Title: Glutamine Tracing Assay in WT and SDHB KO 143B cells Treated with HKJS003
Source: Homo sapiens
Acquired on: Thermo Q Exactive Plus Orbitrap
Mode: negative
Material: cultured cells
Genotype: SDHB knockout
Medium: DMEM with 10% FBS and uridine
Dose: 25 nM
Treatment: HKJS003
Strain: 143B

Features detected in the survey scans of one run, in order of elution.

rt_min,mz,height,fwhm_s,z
13.65,136.014,6.5e4,17,-
13.65,135.038,6.3e4,20,-
13.65,92.032,6.2e4,20,-
13.65,119.035,5.8e4,7,-
13.65,167.045,5.6e4,7,-
13.65,215.057,5.4e4,13,-
13.65,124.014,5.4e4,13,-
13.65,176.065,5.4e4,6,-
13.65,129.030,5.2e4,9,-
13.65,109.003,5.1e4,7,-
13.65,213.149,5.1e4,20,-
13.65,186.067,5.0e4,13,-
13.65,195.067,4.9e4,6,-
13.72,116.079,4.8e4,13,-
13.74,206.163,5.6e4,20,-
13.74,101.018,5.5e4,110,-
13.74,90.922,4.7e4,16,-
13.77,94.003,3.2e5,6,-
13.77,117.020,2.5e5,6,-
13.77,220.084,8.5e4,6,-
13.77,118.004,8.4e4,6,-
13.77,192.077,7.8e4,46,-
13.77,135.038,7.6e4,9,-
13.77,164.065,7.1e4,113,-
13.77,206.068,6.7e4,26,-
13.77,144.019,6.7e4,23,-
13.77,149.082,6.0e4,16,-
13.77,180.041,5.9e4,9,-
13.77,93.045,5.7e4,13,-
13.77,150.001,5.4e4,16,-
13.77,164.057,5.1e4,12,-
13.77,294.831,4.9e4,122,-
13.77,121.003,4.8e4,6,-
13.77,122.071,4.7e4,13,-
13.79,127.039,4.8e4,13,-
13.82,74.992,1.3e5,65,-
13.82,136.949,6.0e4,12,-
13.82,130.050,5.1e4,7,-
13.84,117.020,1.1e5,6,-
13.84,169.086,6.1e4,116,-
13.84,200.173,5.6e4,33,-
13.84,151.039,5.3e4,59,-
13.84,139.014,4.8e4,20,-
13.91,163.051,6.6e4,9,-
13.91,218.104,5.1e4,16,-
13.94,117.020,1.5e5,6,-
13.94,174.041,4.9e4,16,-
13.94,108.032,4.8e4,7,-
13.96,90.026,5.4e4,35,-
14.01,270.889,5.0e4,42,-
14.01,170.996,4.7e4,16,-
14.03,199.097,4.8e4,16,-
14.03,169.123,4.7e4,42,-
14.08,133.065,6.0e4,25,-
14.08,136.949,5.2e4,10,-
14.11,117.020,1.3e5,7,-
14.11,196.928,5.6e4,41,-
14.11,158.054,5.3e4,9,-
14.16,130.050,4.8e4,16,-
14.16,156.066,4.7e4,6,-
14.18,140.071,5.0e4,26,-
14.20,90.026,5.0e4,23,-
14.23,117.020,2.6e5,9,-
14.23,136.891,2.3e5,6,-
14.23,168.041,1.1e5,15,-
14.23,170.046,1.1e5,16,-
14.23,94.040,1.0e5,7,-
14.23,189.041,1.0e5,9,-
14.23,118.004,1.0e5,9,-
14.23,207.088,9.3e4,16,-
14.23,147.055,8.9e4,9,-
14.23,123.038,8.0e4,15,-
14.23,182.056,7.7e4,16,-
14.23,192.077,7.6e4,6,-
14.23,178.073,7.5e4,46,-
14.23,212.057,7.2e4,26,-
14.23,186.067,7.0e4,6,-
14.23,79.029,7.0e4,17,-
14.23,180.041,6.9e4,9,-
14.23,227.068,6.7e4,14,-
14.23,149.082,6.2e4,7,-
14.23,140.034,6.2e4,35,-
14.23,176.065,6.1e4,6,-
14.23,153.066,6.0e4,39,-
14.23,156.041,5.7e4,13,-
14.23,231.100,5.6e4,9,-
14.23,143.045,5.4e4,10,-
14.23,239.069,5.2e4,4,-
14.23,90.922,5.1e4,36,-
14.23,137.071,5.0e4,10,-
14.23,88.003,4.8e4,33,-
14.23,188.046,4.8e4,6,-
14.23,226.085,4.7e4,4,-
14.28,215.068,5.8e4,7,-
14.28,92.032,5.5e4,15,-
14.28,99.008,5.4e4,12,-
14.28,197.083,5.2e4,23,-
14.28,221.068,5.0e4,12,-
14.28,242.068,4.9e4,6,-
14.28,215.057,4.8e4,15,-
14.30,116.079,5.9e4,13,-
14.30,172.070,5.9e4,16,-
14.30,136.948,4.7e4,12,-
14.32,169.123,4.9e4,16,-
14.35,187.097,6.5e4,87,-
14.35,160.892,5.5e4,13,-
14.35,131.090,5.2e4,57,-
14.35,196.928,5.0e4,7,-
14.37,194.939,5.8e4,13,-
14.37,111.008,5.6e4,30,-
14.37,176.941,5.4e4,45,-
14.37,140.965,4.9e4,39,-
14.40,106.048,5.5e4,20,-
14.40,159.893,5.4e4,36,-
14.40,109.003,5.1e4,9,-
14.47,117.020,1.7e5,10,-
14.47,107.037,7.8e4,6,-
14.47,164.115,6.4e4,115,-
14.47,200.173,4.6e4,16,-
14.49,199.097,4.9e4,20,-
14.54,117.020,1.9e5,10,-
14.54,118.004,8.1e4,16,-
14.54,119.035,7.4e4,25,-
14.54,84.027,6.7e4,19,-
14.54,206.068,5.9e4,13,-
14.54,108.032,5.4e4,17,-
14.54,112.003,5.4e4,15,-
14.54,221.068,5.0e4,16,-
14.54,93.045,4.9e4,7,-
14.57,182.046,7.0e4,22,-
14.57,140.034,5.6e4,33,-
14.57,201.089,5.2e4,28,-
14.57,194.056,5.1e4,20,-
14.57,135.038,5.0e4,26,-
14.57,217.084,4.8e4,16,-
14.57,168.077,4.7e4,12,-
14.59,187.073,6.2e4,15,-
14.59,99.008,5.1e4,9,-
14.64,132.039,8.1e4,22,-
14.64,163.050,6.5e4,17,-
14.64,123.038,6.2e4,28,-
14.64,164.065,5.9e4,22,-
14.64,92.032,5.3e4,7,-
14.64,216.052,4.7e4,7,-
14.64,188.046,4.7e4,9,-
14.66,74.992,1.3e5,23,-
14.71,117.020,1.6e5,4,-
14.71,72.992,5.9e4,16,-
14.71,176.065,4.7e4,16,-
14.74,96.959,5.0e4,29,-
14.76,133.991,5.2e4,42,-
14.81,117.020,1.8e5,9,-
14.81,107.037,8.8e4,10,-
14.81,180.041,5.9e4,29,-
14.81,109.003,5.7e4,10,-
14.81,156.041,5.1e4,9,-
14.81,124.014,4.9e4,7,-
14.83,155.070,6.6e4,46,-
14.86,188.939,5.2e4,25,-
14.88,74.992,1.4e5,20,-
14.88,183.138,5.2e4,10,-
14.88,98.966,5.0e4,17,-
14.90,99.044,5.3e4,36,-
14.93,111.008,4.9e4,15,-
14.98,107.037,1.1e5,9,-
14.98,115.029,8.1e4,64,-
14.98,234.100,6.1e4,12,-
14.98,201.089,6.1e4,42,-
14.98,140.071,5.5e4,15,-
14.98,163.050,5.3e4,9,-
14.98,222.078,5.2e4,4,-
14.98,106.048,4.7e4,7,-
14.98,187.081,4.7e4,9,-
15.00,116.079,5.5e4,20,-
15.03,170.046,8.5e4,39,-
15.03,180.041,6.3e4,28,-
15.05,150.001,4.8e4,55,-
15.07,79.029,8.1e4,16,-
15.07,164.065,7.6e4,12,-
15.07,140.965,5.9e4,90,-
15.07,151.039,5.5e4,70,-
15.07,84.027,5.2e4,38,-
15.07,186.157,5.0e4,67,-
15.07,112.003,4.9e4,6,-
15.07,164.057,4.8e4,13,-
15.07,159.893,4.6e4,19,-
15.10,117.020,3.2e5,13,-
15.10,158.046,2.7e5,23,-
15.10,94.003,2.6e5,13,-
15.10,228.089,2.2e5,12,-
15.10,132.019,1.8e5,13,-
15.10,143.036,1.5e5,13,-
15.10,148.062,1.4e5,13,-
15.10,217.073,1.4e5,30,-
15.10,241.084,1.4e5,6,-
15.10,229.084,1.2e5,6,-
15.10,218.068,1.2e5,29,-
15.10,155.036,1.2e5,30,-
15.10,237.089,1.1e5,6,-
15.10,123.030,1.1e5,58,-
15.10,176.082,1.1e5,81,-
15.10,244.084,1.0e5,12,-
15.10,118.004,1.0e5,15,-
15.10,212.057,1.0e5,49,-
15.10,192.077,1.0e5,13,-
15.10,182.047,9.9e4,17,-
15.10,215.093,9.9e4,46,-
15.10,146.046,9.9e4,13,-
15.10,119.035,9.7e4,22,-
15.10,182.056,9.6e4,19,-
15.10,189.041,9.6e4,45,-
15.10,174.041,8.9e4,30,-
15.10,94.040,8.9e4,13,-
15.10,117.045,8.7e4,44,-
15.10,257.116,8.5e4,6,-
15.10,224.094,8.4e4,8,-
15.10,220.084,8.3e4,12,-
15.10,173.118,8.3e4,128,-
15.10,258.100,8.1e4,7,-
15.10,231.089,7.9e4,6,-
15.10,149.082,7.7e4,9,-
15.10,92.032,7.5e4,22,-
15.10,194.057,7.4e4,13,-
15.10,227.068,7.3e4,10,-
15.10,187.073,7.3e4,28,-
15.10,144.019,7.3e4,46,-
15.10,215.068,7.1e4,41,-
15.10,229.073,7.0e4,4,-
15.10,215.057,6.9e4,25,-
15.10,108.032,6.8e4,33,-
15.10,153.066,6.8e4,13,-
15.10,135.038,6.6e4,16,-
15.10,197.083,6.5e4,13,-
15.10,204.052,6.2e4,10,-
15.10,254.105,6.1e4,4,-
15.10,186.067,6.1e4,22,-
15.10,242.068,5.9e4,6,-
15.10,95.060,5.6e4,38,-
15.10,231.100,5.3e4,7,-
15.10,285.111,5.1e4,6,-
15.10,186.041,5.0e4,9,-
15.17,194.939,5.6e4,19,-
15.17,96.959,5.5e4,16,-
15.17,98.966,4.9e4,19,-
15.19,118.004,6.3e4,15,-
15.19,156.066,5.0e4,32,-
15.19,176.941,5.0e4,10,-
15.19,109.003,4.9e4,7,-
15.22,172.070,5.9e4,15,-
15.22,158.054,5.5e4,13,-
15.22,137.054,5.3e4,6,-
15.24,89.036,5.1e4,15,-
15.24,92.032,4.8e4,10,-
15.27,163.051,5.0e4,7,-
15.27,90.026,4.9e4,51,-
15.29,101.018,5.0e4,7,-
15.32,96.044,5.9e4,120,-
15.32,130.050,5.0e4,16,-
15.34,117.020,2.0e5,17,-
15.34,107.037,8.9e4,7,-
15.34,146.046,7.6e4,15,-
15.34,217.084,7.4e4,16,-
15.34,99.044,6.9e4,49,-
15.34,178.073,6.7e4,42,-
15.34,167.045,6.5e4,25,-
15.34,84.027,6.4e4,15,-
15.34,164.065,6.3e4,33,-
15.34,121.003,5.9e4,7,-
15.34,221.068,5.8e4,9,-
15.34,194.057,5.6e4,23,-
15.34,160.070,5.5e4,22,-
15.34,197.082,4.7e4,23,-
15.36,127.039,5.3e4,58,-
15.39,219.088,1.1e5,10,-
15.39,123.038,8.5e4,26,-
15.39,215.057,6.2e4,7,-
15.39,112.003,6.0e4,28,-
15.39,168.077,6.0e4,13,-
15.39,188.046,5.1e4,9,-
15.39,95.060,5.0e4,10,-
15.46,199.097,4.9e4,38,-
15.48,117.020,1.7e5,9,-
15.48,164.057,5.6e4,19,-
15.48,135.038,5.6e4,23,-
15.48,118.050,4.9e4,25,-
15.48,72.992,4.8e4,13,-
15.48,215.057,4.7e4,6,-
15.48,163.050,4.7e4,16,-
15.51,219.088,7.6e4,16,-
15.51,156.041,7.0e4,33,-
15.51,146.046,6.5e4,10,-
15.51,212.057,5.9e4,16,-
15.51,172.070,5.8e4,7,-
15.51,180.041,5.5e4,16,-
15.51,217.084,4.8e4,6,-
15.53,115.029,5.6e4,15,-
15.53,144.019,4.9e4,10,-
15.53,92.032,4.7e4,13,-
15.56,161.913,7.8e4,132,-
15.56,90.922,5.4e4,23,-
15.61,99.008,4.8e4,52,-
15.63,215.093,6.0e4,6,-
15.63,160.892,5.2e4,32,-
15.63,132.039,5.2e4,7,-
15.68,117.020,1.7e5,10,-
15.68,155.036,9.8e4,16,-
15.68,197.083,5.8e4,7,-
15.68,192.077,5.6e4,10,-
15.68,172.070,5.5e4,6,-
15.73,116.079,5.0e4,16,-
15.80,117.020,2.0e5,7,-
15.80,226.073,1.2e5,6,-
15.80,255.100,1.1e5,12,-
15.80,107.037,1.1e5,16,-
15.80,155.035,9.2e4,9,-
15.80,220.084,8.8e4,5,-
15.80,163.050,8.7e4,6,-
15.80,215.068,7.8e4,16,-
15.80,221.068,5.8e4,6,-
15.80,96.959,5.8e4,51,-
15.80,153.066,5.7e4,30,-
15.80,231.100,5.2e4,6,-
15.80,239.069,5.1e4,4,-
15.80,119.043,5.0e4,9,-
15.82,117.045,7.8e4,17,-
15.82,139.014,6.2e4,46,-
15.82,169.123,4.7e4,33,-
15.90,72.992,5.7e4,9,-
15.90,122.987,5.4e4,36,-
15.90,130.050,4.8e4,19,-
15.94,89.036,5.9e4,9,-
15.97,76.003,1.6e5,26,-
15.97,232.084,1.2e5,12,-
15.97,119.035,8.5e4,20,-
15.97,220.084,7.9e4,11,-
15.97,174.041,7.5e4,15,-
15.97,164.065,7.0e4,26,-
15.97,93.045,6.6e4,17,-
15.97,168.077,6.2e4,26,-
15.97,172.070,6.1e4,20,-
15.97,143.045,6.0e4,46,-
15.97,217.084,6.0e4,17,-
15.97,92.032,5.7e4,20,-
15.97,140.034,5.7e4,30,-
15.97,176.065,5.6e4,15,-
15.97,235.084,4.7e4,12,-
15.99,94.003,2.8e5,20,-
15.99,117.020,2.1e5,12,-
15.99,118.004,8.6e4,16,-
15.99,189.041,8.4e4,26,-
15.99,206.068,7.5e4,19,-
15.99,182.046,7.5e4,7,-
15.99,218.104,7.1e4,13,-
15.99,115.029,6.8e4,20,-
15.99,132.039,6.7e4,16,-
15.99,178.073,6.6e4,22,-
15.99,197.083,5.8e4,19,-
15.99,101.018,5.3e4,32,-
15.99,204.052,5.0e4,15,-
15.99,165.066,4.9e4,6,-
15.99,150.001,4.9e4,29,-
15.99,160.070,4.8e4,15,-
15.99,158.054,4.7e4,16,-
16.02,199.073,1.0e5,17,-
16.02,72.992,8.2e4,7,-
16.02,188.094,7.9e4,28,-
16.02,135.038,7.5e4,20,-
16.02,201.089,6.4e4,16,-
16.02,187.073,6.4e4,19,-
16.02,215.057,5.6e4,20,-
16.02,106.036,5.2e4,13,-
16.02,181.072,5.1e4,12,-
16.04,141.066,5.4e4,12,-
16.04,239.069,4.8e4,13,-
16.04,160.892,4.8e4,10,-
16.07,186.157,5.2e4,16,-
16.11,158.054,5.7e4,7,-
16.11,182.047,5.3e4,7,-
16.11,170.081,4.6e4,6,-
16.21,117.020,1.7e5,6,-
16.23,98.966,4.8e4,9,-
16.23,140.965,4.7e4,10,-
16.26,196.910,5.9e4,44,-
16.26,88.003,4.7e4,9,-
16.28,109.003,6.3e4,9,-
16.28,112.998,5.1e4,6,-
16.31,94.003,2.4e5,7,-
16.31,117.020,2.0e5,7,-
16.31,194.057,6.9e4,6,-
16.31,201.089,5.2e4,6,-
16.31,165.066,4.8e4,13,-
16.33,220.084,8.0e4,6,-
16.33,262.095,5.1e4,4,-
16.38,149.060,5.1e4,6,-
